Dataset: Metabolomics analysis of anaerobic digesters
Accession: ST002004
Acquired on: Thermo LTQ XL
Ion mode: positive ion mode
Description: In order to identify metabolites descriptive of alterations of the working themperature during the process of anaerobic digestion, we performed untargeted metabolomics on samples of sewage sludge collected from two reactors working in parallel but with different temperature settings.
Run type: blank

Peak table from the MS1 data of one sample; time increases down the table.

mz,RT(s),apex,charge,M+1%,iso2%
305.087,1337,1.1e4,-,-,-
270.094,1337,8.0e3,-,-,-
286.093,1337,7.4e3,-,-,-
338.967,1337,6.6e3,-,-,-
286.108,1338,2.6e4,-,-,-
105.042,1338,1.0e4,-,-,-
166.114,1338,8.0e3,-,-,-
114.091,1339,1.5e4,-,-,-
114.893,1339,1.1e4,-,-,-
568.333,1339,1.0e4,-,-,-
242.087,1339,9.9e3,-,-,-
217.105,1340,2.1e4,-,-,-
164.095,1340,5.8e3,-,-,-
155.154,1341,2.9e5,-,-,-
345.134,1341,1.3e5,1,11,-
287.081,1341,7.9e4,-,-,-
277.105,1341,7.1e4,-,-,-
158.154,1341,2.6e4,-,-,-
261.130,1341,2.6e4,-,-,-
183.185,1341,1.6e4,-,-,-
243.287,1341,1.2e4,-,-,-
269.101,1342,1.0e4,-,-,-
254.157,1342,6.9e3,-,-,-
77.071,1343,1.2e4,-,-,-
198.950,1343,8.9e3,-,-,-
165.109,1344,1.1e5,-,-,-
286.101,1344,9.8e3,-,-,-
204.016,1344,7.5e3,-,-,-
59.047,1344,6.4e3,-,-,-
155.154,1345,2.9e5,-,-,-
233.078,1345,5.1e4,-,-,-
195.123,1345,2.6e4,-,-,-
368.425,1345,2.2e4,-,-,-
189.052,1345,1.5e4,-,-,-
503.376,1345,8.9e3,-,-,-
256.175,1345,8.8e3,-,-,-
612.358,1345,7.0e3,-,-,-
273.167,1345,5.7e3,-,-,-
268.098,1345,2.0e4,-,-,-
146.094,1345,1.0e4,-,-,-
286.121,1346,3.2e4,-,-,-
466.623,1346,9.9e3,-,-,-
64.015,1347,2.2e5,-,-,-
479.276,1347,3.8e4,-,-,-
96.921,1347,1.1e4,-,-,-
213.934,1347,1.0e4,-,-,-
285.974,1347,8.1e3,-,-,-
114.893,1348,1.4e4,-,-,-
59.073,1348,7.4e3,-,-,-
286.119,1349,3.6e4,-,-,-
286.106,1349,3.5e4,-,-,-
345.170,1349,1.7e4,-,-,-
222.005,1349,8.1e3,-,-,-
266.157,1349,6.4e3,-,-,-
64.015,1350,2.6e5,-,-,-
241.049,1350,9.2e3,-,-,-
124.086,1350,8.9e3,-,-,-
66.149,1350,8.3e3,-,-,-
263.178,1350,8.0e3,-,-,-
326.067,1351,3.5e4,-,-,-
568.332,1351,9.9e3,-,-,-
165.109,1352,1.4e5,1,9,-
286.098,1352,1.3e4,-,-,-
382.029,1352,9.7e3,-,-,-
237.979,1352,9.1e3,-,-,-
310.092,1352,6.9e3,-,-,-
346.163,1352,6.5e3,-,-,-
325.073,1353,5.3e4,1,14,-
268.103,1353,2.4e4,-,-,-
419.276,1353,1.1e4,-,-,-
56.049,1353,6.4e3,-,-,-
309.099,1354,1.3e4,-,-,-
287.121,1354,7.7e3,-,-,-
199.180,1354,7.6e3,-,-,-
193.145,1354,7.1e3,-,-,-
150.094,1354,1.2e4,-,-,-
330.337,1354,6.7e3,-,-,-
324.060,1355,7.8e3,-,-,-
277.105,1356,1.3e5,-,-,-
233.079,1356,8.2e4,-,-,-
321.131,1356,1.9e4,-,-,-
151.096,1356,1.7e4,-,-,-
345.134,1357,2.3e5,-,-,-
287.081,1357,1.5e5,-,-,-
217.104,1357,5.1e4,-,-,-
158.154,1357,4.0e4,-,-,-
261.130,1357,4.0e4,-,-,-
195.122,1357,3.8e4,-,-,-
183.185,1357,2.6e4,-,-,-
146.093,1357,1.4e4,-,-,-
553.207,1357,8.6e3,-,-,-
655.381,1357,6.3e3,-,-,-
286.128,1358,1.5e4,-,-,-
158.985,1358,1.0e4,-,-,-
463.302,1358,8.2e3,-,-,-
391.224,1358,7.6e3,-,-,-
547.360,1358,7.5e3,-,-,-
66.149,1358,7.5e3,-,-,-
507.328,1358,7.4e3,-,-,-
325.073,1359,5.8e4,-,-,-
